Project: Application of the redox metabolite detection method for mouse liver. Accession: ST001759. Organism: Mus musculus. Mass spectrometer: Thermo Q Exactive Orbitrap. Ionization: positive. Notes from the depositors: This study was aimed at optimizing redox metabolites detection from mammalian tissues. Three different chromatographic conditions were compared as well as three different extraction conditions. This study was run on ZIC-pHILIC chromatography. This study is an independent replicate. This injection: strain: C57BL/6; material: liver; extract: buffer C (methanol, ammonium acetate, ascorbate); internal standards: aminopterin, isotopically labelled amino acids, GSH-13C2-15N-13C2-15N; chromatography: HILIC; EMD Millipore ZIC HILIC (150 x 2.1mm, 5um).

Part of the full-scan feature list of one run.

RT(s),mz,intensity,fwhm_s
99,306.300,3.5e4,72
99,445.119,3.0e4,14
99,188.129,2.9e4,9
100,407.269,2.1e5,99
100,358.201,4.6e4,96
100,139.018,4.0e4,96
100,74.100,3.8e4,14
100,99.055,3.1e4,12
100,277.237,2.7e4,33
102,74.098,1.8e5,29
103,766.560,2.0e5,8
105,749.531,1.4e5,6
105,603.534,1.2e5,6
105,638.571,1.1e5,7
106,658.540,2.6e5,7
106,885.365,2.5e5,6
106,859.532,2.3e5,7
106,625.518,2.1e5,7
106,608.524,1.9e5,9
106,601.519,1.6e5,9
106,686.571,1.2e5,6
106,835.531,1.1e5,6
106,311.257,8.7e4,6
108,636.555,2.7e5,10
108,902.394,2.5e5,6
108,531.408,1.8e5,7
108,684.555,1.8e5,7
108,84.946,1.7e5,12
108,852.555,1.5e5,4
108,660.555,1.2e5,6
108,662.571,1.2e5,7
108,85.058,9.1e4,10
109,87.398,2.6e5,6
109,684.201,1.7e5,12
109,89.953,1.6e5,6
109,84.945,1.4e5,12
111,818.566,2.5e5,15
111,818.605,1.9e5,10
111,822.562,1.7e5,7
111,92.620,1.5e5,16
111,704.518,1.4e5,15
111,371.101,1.4e5,10
111,862.626,1.4e5,9
111,89.394,1.3e5,18
111,89.393,1.3e5,16
111,92.843,1.3e5,16
111,612.182,1.3e5,13
112,86.726,2.7e5,15
112,125.000,2.7e5,10
112,87.173,2.7e5,15
112,92.509,2.6e5,16
112,807.649,2.5e5,12
112,87.174,2.4e5,25
112,87.285,2.3e5,16
112,92.733,2.2e5,13
112,92.507,2.1e5,13
112,743.540,2.0e5,18
112,90.178,2.0e5,24
112,189.641,1.8e5,16
112,90.176,1.5e5,24
112,790.573,1.4e5,12
112,714.505,1.4e5,16
112,92.285,1.3e5,12
112,802.537,1.3e5,19
112,92.283,1.3e5,13
112,201.641,1.2e5,13
112,195.641,1.1e5,12
114,87.511,2.7e5,24
114,87.509,2.1e5,22
114,759.629,2.1e5,18
114,81.394,1.8e5,22
114,858.596,1.7e5,13
114,81.393,1.7e5,22
114,92.731,1.5e5,22
114,800.614,1.5e5,19
114,84.730,1.3e5,18
114,92.619,1.1e5,16
114,81.506,1.1e5,13
114,81.505,1.0e5,13
114,84.732,1.0e5,19
114,752.519,9.9e4,13
114,81.617,9.6e4,10
114,90.289,8.5e4,9
115,798.595,2.1e5,21
115,792.588,2.1e5,16
115,718.535,1.8e5,22
115,332.206,1.6e5,10
115,190.107,1.3e5,15
115,689.557,1.3e5,15
115,89.952,1.3e5,19
115,650.438,1.3e5,12
115,92.844,1.2e5,21
117,706.537,2.6e5,22
117,570.281,2.1e5,13
117,746.604,2.0e5,34
117,632.456,1.0e5,9
117,815.634,9.4e4,10
118,339.252,2.1e5,12
118,317.210,1.6e5,9
118,560.399,1.3e5,9
